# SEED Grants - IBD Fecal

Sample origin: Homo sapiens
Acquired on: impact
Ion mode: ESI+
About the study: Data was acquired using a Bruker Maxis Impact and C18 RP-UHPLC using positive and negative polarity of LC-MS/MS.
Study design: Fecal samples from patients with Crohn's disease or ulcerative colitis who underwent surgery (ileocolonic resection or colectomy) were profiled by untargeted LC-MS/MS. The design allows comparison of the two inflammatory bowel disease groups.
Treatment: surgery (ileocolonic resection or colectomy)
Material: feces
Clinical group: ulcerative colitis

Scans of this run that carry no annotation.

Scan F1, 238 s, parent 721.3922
721.391	999
719.886	49
719.387	100
718.881	147
718.380	313
598.292	67
597.295	99
525.288	85
474.213	59
473.211	321
472.209	505
213.125	87
180.098	52
136.071	65

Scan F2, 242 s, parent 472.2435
470.311	33
470.277	28
469.309	83
423.312	22
348.162	35
347.161	171
345.182	49
304.168	31
303.169	184
301.149	33
181.105	138
180.102	999
168.098	27
168.062	56
156.074	25
124.074	67
110.070	57
108.044	24

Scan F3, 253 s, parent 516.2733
516.276	999
397.327	81
396.325	378
388.287	71
301.158	30
180.100	62

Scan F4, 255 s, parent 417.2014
417.205	57
293.121	149
292.117	999
291.112	37
290.103	59
274.108	52
264.120	47
250.108	38
233.099	48
232.096	386
220.095	47
218.078	45
204.100	56
193.107	49
180.101	89
162.092	35
133.087	44
126.090	76

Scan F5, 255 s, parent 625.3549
623.032	235
622.029	999
558.016	37
541.008	18
540.005	113
477.989	43
475.994	23
468.250	11
455.984	21
415.974	19
413.978	16
393.971	27
351.961	11
331.953	15
289.942	10

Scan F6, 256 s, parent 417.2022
417.200	82
293.122	175
292.117	999
290.102	120
274.108	50
264.124	48
233.098	58
232.096	423
220.098	57
219.085	45
218.080	64
204.099	67
192.101	39
180.101	86
176.109	50
134.097	39
133.088	43
126.090	56

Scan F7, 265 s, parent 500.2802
500.281	999
498.322	22
485.342	31
382.342	35
381.336	258
380.333	621
343.167	26
180.103	40

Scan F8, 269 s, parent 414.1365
343.164	101
294.080	89
291.108	210
290.101	999
219.171	159
203.143	89
188.032	134
107.049	235

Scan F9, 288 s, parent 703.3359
703.333	322
594.343	197
593.333	999
592.322	203
591.319	472
580.257	182
579.255	260
578.250	587
469.253	171
468.249	309
466.233	175
455.185	228
454.173	266
453.167	171
344.171	718
343.166	824
292.117	250
290.101	379

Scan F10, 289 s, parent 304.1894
304.190	105
302.171	123
244.151	58
243.147	255
230.142	54
229.136	50
201.090	78
182.152	292
180.102	50
175.075	134
159.081	72
154.123	59
148.075	71
124.075	76
124.045	88
123.042	999
112.076	246
86.096	112

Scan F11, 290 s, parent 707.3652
705.346	666
595.349	186
594.338	253
593.334	588
581.270	362
580.265	999
579.250	214
470.263	167
469.255	222
468.249	230
457.187	110
456.188	306
455.182	375
454.166	111
344.172	581
343.167	317
292.116	157
290.102	247

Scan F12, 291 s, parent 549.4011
549.400	999
547.370	40
547.318	30
545.213	52
531.391	30
529.191	30
528.202	77
527.199	386
509.188	48
496.351	33
448.241	40
447.243	212
429.233	135
411.221	112
339.273	30
295.225	37
175.116	31
157.108	32

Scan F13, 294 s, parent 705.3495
705.348	600
703.323	45
594.334	56
593.332	143
582.280	162
581.268	415
580.265	999
578.248	67
468.256	49
457.193	121
456.189	251
455.183	373
439.183	51
437.167	48
344.171	67
343.164	102
292.117	84
290.100	88

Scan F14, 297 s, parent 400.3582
400.357	999
398.401	13
398.342	503
168.102	14
98.095	24

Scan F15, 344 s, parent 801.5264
431.277	18
429.262	10
415.272	28
414.270	240
413.266	951
412.253	280
411.250	999
391.282	17
373.270	15
355.261	11

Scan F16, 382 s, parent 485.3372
485.336	999
483.305	43
468.329	194
467.327	467
451.284	55
449.317	90
425.315	136
159.117	49

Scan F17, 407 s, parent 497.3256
497.324	999
495.306	58
433.261	79
415.252	52

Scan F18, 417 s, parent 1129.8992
361.299	34
360.298	280
359.294	999
342.287	30
341.283	154
323.275	47
263.199	25
249.184	35
245.224	24
237.185	19
223.168	29
209.153	27
195.136	42
181.121	21
177.163	24
169.120	31
163.146	33
149.131	33

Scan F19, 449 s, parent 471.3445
471.344	133
469.343	999
414.301	46
154.086	36

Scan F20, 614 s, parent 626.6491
625.042	64
624.035	687
623.032	999
622.024	83
559.018	87
542.012	68
541.011	166
540.004	59
479.989	31
478.998	30
477.983	44
476.992	34
393.964	29
247.931	31
191.901	31
190.899	137
